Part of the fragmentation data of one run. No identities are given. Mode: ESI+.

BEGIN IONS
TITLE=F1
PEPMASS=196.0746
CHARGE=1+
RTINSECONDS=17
55.032 7
56.040 7
56.053 22
57.047 38
58.058 9
58.071 17
64.973 10
68.054 19
69.049 21
70.070 12
71.064 100
72.072 9
82.070 26
86.099 9
87.084 10
92.051 21
95.070 13
98.064 4
104.055 4
107.063 4
108.019 5
110.085 6
116.110 3
137.076 16
152.098 7
153.070 5
159.088 5
186.794 9
END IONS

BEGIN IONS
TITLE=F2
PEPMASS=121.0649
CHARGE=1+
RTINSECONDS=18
50.003 4
51.012 100
52.014 5
53.027 8
54.021 7
58.941 9
65.025 19
66.033 6
67.041 3
77.026 76
78.033 8
80.036 3
91.039 6
END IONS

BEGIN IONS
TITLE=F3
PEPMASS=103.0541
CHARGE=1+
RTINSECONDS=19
50.009 10
51.017 100
52.021 5
58.058 7
77.029 11
END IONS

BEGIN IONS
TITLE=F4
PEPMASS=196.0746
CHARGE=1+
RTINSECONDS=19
54.028 15
55.022 21
55.048 14
56.033 23
57.038 47
58.045 17
60.069 15
68.043 34
69.037 19
71.053 51
77.029 12
82.043 16
83.049 18
86.086 15
87.065 14
94.052 18
95.049 100
97.074 18
107.047 20
108.055 32
110.067 17
122.068 29
123.045 18
124.050 21
125.049 11
136.083 34
138.969 22
151.103 26
END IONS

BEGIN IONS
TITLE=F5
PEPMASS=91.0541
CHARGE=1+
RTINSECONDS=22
50.009 20
51.017 100
52.024 9
62.007 5
63.017 4
65.031 8
77.029 13
END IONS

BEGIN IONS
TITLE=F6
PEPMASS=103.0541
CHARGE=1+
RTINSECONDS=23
50.009 11
51.017 100
77.029 12
END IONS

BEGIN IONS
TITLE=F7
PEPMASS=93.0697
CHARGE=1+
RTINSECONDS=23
50.009 5
51.017 100
52.021 15
53.029 3
54.025 4
62.007 3
63.014 6
65.032 4
66.036 3
74.009 4
77.029 11
80.041 3
END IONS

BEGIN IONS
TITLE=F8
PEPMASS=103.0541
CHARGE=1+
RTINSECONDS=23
50.009 13
51.017 100
52.021 5
77.030 11
END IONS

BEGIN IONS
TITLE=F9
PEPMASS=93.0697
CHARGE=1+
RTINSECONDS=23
50.008 25
51.016 100
52.023 22
65.032 10
77.031 7
91.045 3
END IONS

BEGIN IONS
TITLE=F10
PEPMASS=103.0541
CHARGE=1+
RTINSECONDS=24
50.009 13
51.017 100
52.020 9
53.032 3
77.029 21
END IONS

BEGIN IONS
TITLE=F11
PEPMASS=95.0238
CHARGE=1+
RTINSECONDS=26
51.001 97
52.006 83
53.028 45
54.021 87
55.006 30
55.975 4
67.016 99
67.966 21
68.003 14
68.025 100
69.031 59
82.054 40
END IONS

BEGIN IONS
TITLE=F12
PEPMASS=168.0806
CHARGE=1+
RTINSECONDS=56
51.014 4
63.010 14
65.025 16
67.041 4
75.009 4
76.018 6
77.024 9
83.046 4
89.026 16
90.886 4
91.043 15
100.013 4
101.006 5
103.029 8
115.040 100
125.025 16
126.033 57
127.033 17
128.046 13
130.022 4
139.038 15
140.036 23
141.051 13
151.038 15
152.040 4
153.043 43
154.051 17
166.051 12
END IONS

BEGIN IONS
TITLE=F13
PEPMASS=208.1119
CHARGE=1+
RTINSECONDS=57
66.033 5
91.041 7
104.033 4
115.041 28
116.038 4
120.067 3
126.031 3
127.039 10
128.047 8
141.056 62
142.060 12
151.039 11
153.044 5
165.058 7
166.050 5
167.057 50
168.066 38
169.072 100
170.076 12
178.059 3
182.081 13
191.057 4
192.064 18
193.072 45
194.081 42
195.087 9
204.062 4
206.080 10
END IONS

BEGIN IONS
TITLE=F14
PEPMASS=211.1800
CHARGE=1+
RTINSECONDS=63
55.041 93
56.037 63
57.056 35
69.055 33
70.052 88
72.067 75
79.037 46
82.050 42
83.057 35
95.058 48
104.034 46
105.058 43
108.051 35
109.060 100
115.038 37
116.031 63
118.054 29
122.067 39
129.052 34
135.076 45
142.051 50
151.106 82
158.051 36
167.054 33
170.074 38
177.073 30
193.151 35
195.082 64
END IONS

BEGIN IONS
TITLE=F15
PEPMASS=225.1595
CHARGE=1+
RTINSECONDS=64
55.040 14
56.045 4
57.056 4
59.036 14
60.038 6
68.034 9
70.048 4
71.067 4
77.026 4
79.039 7
83.044 100
84.049 5
84.064 4
89.022 4
94.054 4
95.042 4
95.068 4
96.026 5
103.035 4
104.031 14
105.020 7
108.062 6
109.061 45
110.066 26
125.089 61
126.093 5
143.054 5
165.115 6
END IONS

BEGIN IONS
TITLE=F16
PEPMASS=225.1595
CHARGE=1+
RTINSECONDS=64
55.043 5
56.035 4
57.058 7
59.035 11
73.049 4
78.025 4
81.030 4
82.048 7
83.044 100
84.044 4
103.991 3
104.035 7
105.014 6
109.061 33
110.068 25
116.043 5
117.044 6
121.048 6
123.075 9
125.053 4
125.091 42
126.093 6
137.091 6
143.055 4
152.041 5
155.040 6
169.057 4
170.065 8
END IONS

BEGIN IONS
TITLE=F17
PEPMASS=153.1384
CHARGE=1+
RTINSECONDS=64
53.024 20
54.019 25
56.035 19
58.049 17
65.023 18
67.027 46
67.038 17
68.033 30
69.042 17
70.049 13
75.005 7
76.000 7
77.022 11
80.031 21
81.041 21
82.047 29
94.047 8
95.043 47
96.050 60
109.057 100
110.069 28
111.072 24
123.073 48
124.078 31
125.023 12
128.044 12
137.090 58
138.087 10
END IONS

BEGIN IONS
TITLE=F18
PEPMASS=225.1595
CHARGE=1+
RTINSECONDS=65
54.025 6
55.041 20
56.035 10
57.054 11
59.035 23
67.036 10
67.995 7
68.031 4
73.048 4
80.031 8
83.044 100
84.046 6
91.037 11
96.023 5
97.050 4
104.033 18
109.057 25
110.065 30
117.051 7
120.060 5
125.089 43
143.054 6
165.118 4
168.043 4
169.055 12
170.037 5
185.059 7
195.078 6
END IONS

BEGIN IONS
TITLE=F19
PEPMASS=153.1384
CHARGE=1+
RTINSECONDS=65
53.026 6
54.023 15
55.029 3
56.037 11
68.038 25
69.043 6
69.081 4
70.051 15
79.038 4
80.036 4
82.052 11
95.045 38
96.068 8
109.060 100
110.070 45
111.073 11
122.066 12
123.076 3
124.077 5
127.037 4
137.089 6
138.094 8
END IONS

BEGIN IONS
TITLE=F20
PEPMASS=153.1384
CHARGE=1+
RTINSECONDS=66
52.007 4
54.022 27
65.028 4
66.030 5
68.001 4
68.038 22
76.006 5
77.026 20
80.036 4
82.052 13
94.051 7
95.047 41
95.059 14
95.073 4
96.052 9
101.022 5
109.062 100
110.071 35
111.977 5
END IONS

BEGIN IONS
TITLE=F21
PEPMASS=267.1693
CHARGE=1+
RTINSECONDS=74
55.044 83
57.058 62
70.054 97
77.028 26
79.041 30
82.053 24
91.041 30
95.047 70
105.057 44
110.067 24
122.072 41
123.040 23
123.076 60
135.040 31
135.077 34
137.091 47
138.100 100
139.110 72
149.092 63
150.063 65
153.053 38
178.094 46
179.065 34
180.067 52
181.073 63
193.114 66
206.079 31
223.113 41
END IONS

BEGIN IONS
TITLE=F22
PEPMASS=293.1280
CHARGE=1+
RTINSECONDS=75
55.043 4
70.054 7
117.043 3
121.050 5
147.089 7
154.060 4
161.090 3
167.059 12
178.049 4
180.067 33
181.068 16
191.058 7
192.055 5
193.064 5
194.073 4
205.063 8
206.071 13
207.077 80
208.086 100
209.088 5
219.075 5
220.082 4
221.093 17
222.093 7
233.094 16
234.102 6
249.125 43
250.126 9
END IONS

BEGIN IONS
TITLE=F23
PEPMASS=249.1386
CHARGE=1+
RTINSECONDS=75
77.024 11
92.036 8
93.058 8
95.047 6
117.042 6
118.054 9
121.050 6
154.049 14
165.060 7
166.130 5
167.061 22
176.103 5
179.053 9
179.064 7
180.069 46
181.073 15
192.058 18
193.070 9
203.062 6
204.062 9
206.072 17
207.077 100
208.085 53
209.085 19
220.099 6
221.091 12
222.111 6
233.095 28
END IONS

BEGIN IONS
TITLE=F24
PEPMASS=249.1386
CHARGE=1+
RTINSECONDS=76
55.027 19
69.040 8
71.019 13
117.025 15
120.045 11
122.062 9
127.020 8
137.075 7
144.048 8
152.069 6
153.035 11
167.038 17
168.042 13
179.033 11
180.049 27
181.051 7
182.067 7
190.029 14
206.052 12
207.056 100
208.064 77
209.071 7
220.065 13
221.076 15
222.080 10
232.065 8
233.070 29
234.051 10
END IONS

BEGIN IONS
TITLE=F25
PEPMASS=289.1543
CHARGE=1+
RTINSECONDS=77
56.033 32
77.019 15
83.051 16
91.036 68
97.056 39
105.049 18
110.074 15
117.013 18
117.048 49
123.072 63
135.071 34
137.086 16
169.066 16
170.070 15
182.081 17
184.086 18
185.087 17
186.103 27
197.086 37
199.103 18
208.079 19
210.105 21
225.115 28
227.133 100
228.133 35
232.078 23
233.080 17
243.124 41
END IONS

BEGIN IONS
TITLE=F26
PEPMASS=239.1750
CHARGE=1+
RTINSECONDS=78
55.007 5
55.043 21
56.037 4
57.058 7
59.038 7
67.042 7
68.036 4
69.058 23
71.038 4
71.075 6
72.054 5
73.050 6
83.048 100
84.049 10
98.046 5
98.083 5
105.059 5
109.061 40
110.071 27
115.041 6
117.044 7
121.058 5
123.074 11
125.092 60
126.096 5
167.061 5
168.062 5
224.089 5
END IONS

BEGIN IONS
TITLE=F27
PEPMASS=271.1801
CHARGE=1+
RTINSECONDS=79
57.058 3
77.026 47
78.028 3
82.052 5
91.041 40
92.043 6
93.056 42
94.061 3
103.040 57
104.044 6
109.059 12
110.082 8
111.084 3
121.050 100
122.054 16
128.032 5
151.108 80
152.112 12
END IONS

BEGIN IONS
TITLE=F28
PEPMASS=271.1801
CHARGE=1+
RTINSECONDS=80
51.010 8
67.041 3
77.025 69
78.030 5
79.045 3
91.041 29
92.049 4
93.056 31
94.063 7
103.042 46
104.044 4
105.055 5
109.063 4
110.081 9
111.087 3
121.051 100
122.053 18
123.079 4
133.060 7
134.071 16
151.107 90
152.110 10
153.110 4
157.047 3
163.106 5
168.040 8
225.130 3
END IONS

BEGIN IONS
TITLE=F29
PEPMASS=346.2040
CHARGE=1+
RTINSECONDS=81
55.043 14
58.054 54
67.042 21
69.057 10
70.059 4
77.026 5
81.057 22
91.040 7
93.056 7
95.073 15
103.041 5
106.047 5
108.980 4
109.084 6
119.070 6
121.051 26
122.011 4
133.086 6
140.023 100
142.017 7
228.083 4
302.160 3
END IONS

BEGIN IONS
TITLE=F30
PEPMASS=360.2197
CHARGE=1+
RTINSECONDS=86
55.043 11
58.054 17
67.043 13
69.060 7
79.041 4
81.057 9
83.073 3
91.041 4
93.055 6
95.072 9
105.056 14
109.088 6
121.050 9
122.012 4
140.023 100
141.023 4
142.016 6
END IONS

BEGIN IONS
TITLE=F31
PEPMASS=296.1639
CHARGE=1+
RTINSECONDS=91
55.042 54
56.037 26
57.059 30
79.041 23
81.056 16
84.068 22
91.040 41
98.085 16
130.051 20
135.080 18
151.108 23
153.053 18
165.120 48
166.129 36
167.064 19
181.084 20
193.077 19
194.084 22
206.085 17
207.086 33
209.103 20
220.095 34
234.109 28
235.119 16
236.130 27
251.195 34
280.117 100
281.116 34
END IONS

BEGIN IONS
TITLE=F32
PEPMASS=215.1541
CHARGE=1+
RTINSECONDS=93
72.068 6
79.042 10
82.053 6
89.027 4
105.056 22
115.039 6
116.049 4
117.043 40
118.047 4
122.083 4
131.061 9
132.067 34
159.078 5
170.068 4
174.103 5
185.093 100
186.098 21
187.101 3
END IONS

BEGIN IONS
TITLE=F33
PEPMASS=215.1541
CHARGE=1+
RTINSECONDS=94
57.058 4
77.026 15
79.041 11
90.034 7
92.042 4
102.029 4
105.056 22
106.055 4
115.042 10
116.048 7
117.043 59
127.041 5
130.049 9
132.068 42
133.060 4
142.031 4
143.043 5
151.107 4
155.058 4
159.070 9
171.079 11
172.079 6
185.091 100
186.078 5
186.094 23
188.061 4
189.045 4
199.107 5
END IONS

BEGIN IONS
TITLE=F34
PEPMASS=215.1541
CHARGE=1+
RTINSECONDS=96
51.009 8
67.040 8
68.037 26
78.028 10
79.042 22
91.042 10
95.045 15
105.057 24
115.040 8
117.043 78
118.053 16
128.044 33
129.054 8
130.051 47
131.057 11
132.067 19
144.067 8
146.065 12
153.051 9
157.062 63
158.066 10
159.071 8
171.076 51
172.085 100
173.091 12
185.090 27
199.081 10
199.102 11
END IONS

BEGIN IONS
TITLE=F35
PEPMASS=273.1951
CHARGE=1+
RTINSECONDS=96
55.006 18
55.043 8
67.041 14
69.055 9
77.026 85
78.029 12
91.040 60
93.055 56
95.046 12
103.040 100
104.045 22
105.056 13
109.062 10
111.076 25
118.047 16
121.050 95
122.054 12
123.079 9
124.082 8
137.092 9
138.100 13
146.078 8
153.123 46
154.126 16
155.133 8
159.077 30
179.065 8
190.124 12
END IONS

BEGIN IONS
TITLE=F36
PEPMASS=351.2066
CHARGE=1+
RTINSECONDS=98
77.026 7
91.041 9
93.056 23
103.040 20
111.077 24
121.051 100
122.053 9
231.132 4
END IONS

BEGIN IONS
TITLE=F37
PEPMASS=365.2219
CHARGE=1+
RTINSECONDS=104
59.036 3
77.027 9
84.066 3
86.085 5
91.041 13
93.055 31
94.058 3
103.043 6
105.056 4
107.036 4
121.050 100
122.053 6
125.093 29
126.094 4
135.073 3
161.057 5
245.148 6
END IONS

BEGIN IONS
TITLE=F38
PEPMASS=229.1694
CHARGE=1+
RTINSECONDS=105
79.042 7
91.041 17
103.040 5
104.037 11
105.055 5
117.044 23
118.051 31
119.054 5
129.054 3
130.051 15
131.056 6
132.063 3
146.080 5
157.061 4
158.070 6
171.076 5
172.081 4
173.093 5
184.085 3
185.094 8
186.094 7
199.108 100
200.110 23
201.118 3
END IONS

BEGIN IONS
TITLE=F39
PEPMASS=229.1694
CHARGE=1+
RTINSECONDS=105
77.025 3
91.039 18
103.040 4
104.036 8
117.043 21
118.050 23
120.067 3
129.053 4
130.052 6
131.058 5
146.084 5
157.059 4
158.067 5
160.056 3
173.090 6
184.081 6
185.091 7
186.105 4
199.108 100
200.113 13
END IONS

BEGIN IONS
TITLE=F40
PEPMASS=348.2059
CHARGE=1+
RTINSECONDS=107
55.043 13
67.040 8
69.061 4
71.047 4
72.068 5
76.007 5
77.026 13
78.031 4
86.084 13
91.042 10
93.056 20
103.040 23
107.037 5
119.035 27
120.044 5
121.051 100
122.052 6
145.060 5
160.095 5
186.089 7
187.107 12
199.091 4
207.065 4
222.078 5
226.113 4
227.132 5
228.135 72
229.135 17
END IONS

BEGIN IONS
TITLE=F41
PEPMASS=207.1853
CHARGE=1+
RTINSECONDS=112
68.037 11
77.026 8
80.035 9
81.031 8
82.052 22
84.068 17
94.051 21
109.060 11
110.069 11
115.042 10
120.054 13
121.062 29
122.070 32
123.078 100
124.082 21
127.038 12
135.077 48
136.084 65
137.092 24
149.096 8
151.109 28
152.117 12
165.125 36
166.128 22
177.120 10
179.138 18
180.066 15
194.085 10
END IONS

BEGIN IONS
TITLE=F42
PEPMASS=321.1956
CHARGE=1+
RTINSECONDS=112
55.006 3
55.044 5
57.058 4
59.036 3
77.026 31
79.041 7
91.041 22
92.046 3
93.056 26
97.061 4
103.039 29
105.020 8
105.056 100
106.028 3
106.057 13
121.051 100
122.054 14
123.057 4
160.060 3
192.151 4
193.146 3
201.121 10
202.106 5
207.074 4
209.092 5
314.992 3
END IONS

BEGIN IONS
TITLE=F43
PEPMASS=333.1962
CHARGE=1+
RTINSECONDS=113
57.060 3
67.045 8
77.027 11
79.042 4
83.042 3
84.065 5
91.040 20
92.046 4
93.056 50
103.042 27
104.044 7
105.021 6
105.058 13
107.034 6
110.083 9
121.051 100
122.053 10
124.098 5
130.047 5
131.040 3
166.052 4
170.075 3
171.082 9
172.098 9
185.116 4
213.124 65
214.125 15
218.102 5
END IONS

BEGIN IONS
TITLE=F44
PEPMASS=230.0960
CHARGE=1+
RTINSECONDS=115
51.013 3
68.036 3
76.983 3
77.026 23
105.055 3
126.030 14
127.039 15
176.044 5
200.045 10
201.055 12
202.062 100
203.065 27
227.058 4
228.064 21
END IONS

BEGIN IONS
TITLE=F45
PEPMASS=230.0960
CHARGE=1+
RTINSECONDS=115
77.025 19
103.023 3
126.029 6
127.038 15
128.046 6
152.046 4
201.053 18
201.124 4
202.061 100
203.064 17
227.057 5
228.064 10
END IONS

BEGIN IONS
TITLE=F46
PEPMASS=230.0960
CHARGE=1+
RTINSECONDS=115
69.020 8
75.008 4
77.026 23
78.027 6
95.044 4
102.034 7
126.030 10
127.037 13
132.051 3
151.033 5
152.032 6
159.074 11
160.078 3
174.014 3
190.044 5
200.045 7
201.054 16
202.063 100
203.064 31
204.063 3
214.048 5
227.053 10
228.065 14
END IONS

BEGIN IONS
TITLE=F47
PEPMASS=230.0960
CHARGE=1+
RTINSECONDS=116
77.026 18
91.040 4
96.066 8
105.056 5
126.031 6
127.041 12
134.090 4
145.058 4
156.057 4
159.076 11
173.097 7
174.114 3
175.111 4
188.114 4
200.042 7
201.050 11
201.128 7
202.061 100
203.066 39
204.070 4
227.061 5
228.066 11
END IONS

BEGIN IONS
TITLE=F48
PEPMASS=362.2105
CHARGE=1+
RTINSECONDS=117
55.041 4
69.058 5
72.068 4
77.025 9
91.041 19
93.055 30
99.068 4
103.042 11
105.056 5
109.088 4
111.066 3
121.050 100
140.028 3
149.100 3
185.060 4
191.018 3
212.091 26
213.092 4
242.138 39
243.139 12
262.160 4
283.177 3
291.094 4
END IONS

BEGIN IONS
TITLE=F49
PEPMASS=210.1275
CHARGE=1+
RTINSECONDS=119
51.012 74
55.006 25
77.024 95
78.034 31
79.041 75
90.029 48
91.042 30
103.041 42
108.035 24
115.040 27
116.035 25
117.045 62
127.041 48
140.036 27
142.049 55
145.049 39
149.107 28
151.036 47
152.045 47
153.054 52
155.052 26
165.059 39
167.056 30
171.075 27
180.063 55
193.070 48
194.083 43
195.085 100
END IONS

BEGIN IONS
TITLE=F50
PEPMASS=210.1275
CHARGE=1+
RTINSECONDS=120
52.992 22
57.057 45
65.025 37
70.052 48
75.012 20
81.056 24
83.042 20
84.032 21
91.041 56
103.043 44
114.029 20
115.041 60
127.040 23
128.046 100
130.051 41
139.042 37
141.053 46
142.045 25
151.040 38
153.052 36
154.049 25
156.062 27
165.063 22
166.047 22
167.056 48
168.060 33
179.052 21
194.083 31
END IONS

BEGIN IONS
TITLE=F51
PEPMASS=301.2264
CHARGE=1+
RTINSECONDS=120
55.006 6
69.031 10
77.026 43
79.046 6
80.034 5
81.056 6
91.040 21
93.056 51
94.060 11
103.040 61
104.040 5
105.055 33
109.022 6
110.069 5
111.078 31
121.049 100
122.052 14
123.054 5
123.075 7
124.088 5
138.098 8
145.081 6
181.154 28
214.069 5
217.117 7
220.082 4
239.097 5
286.152 5
END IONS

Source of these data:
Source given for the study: Marine sponges, algae and tunicates
Study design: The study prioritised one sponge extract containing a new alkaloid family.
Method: UPLC-QTOF MS/MS, Agilent 6545
Material: marine sponge n-BuOH extract
Extract: n-BuOH partition of EtOH extract
Title: Marine Specimens Lab
Repository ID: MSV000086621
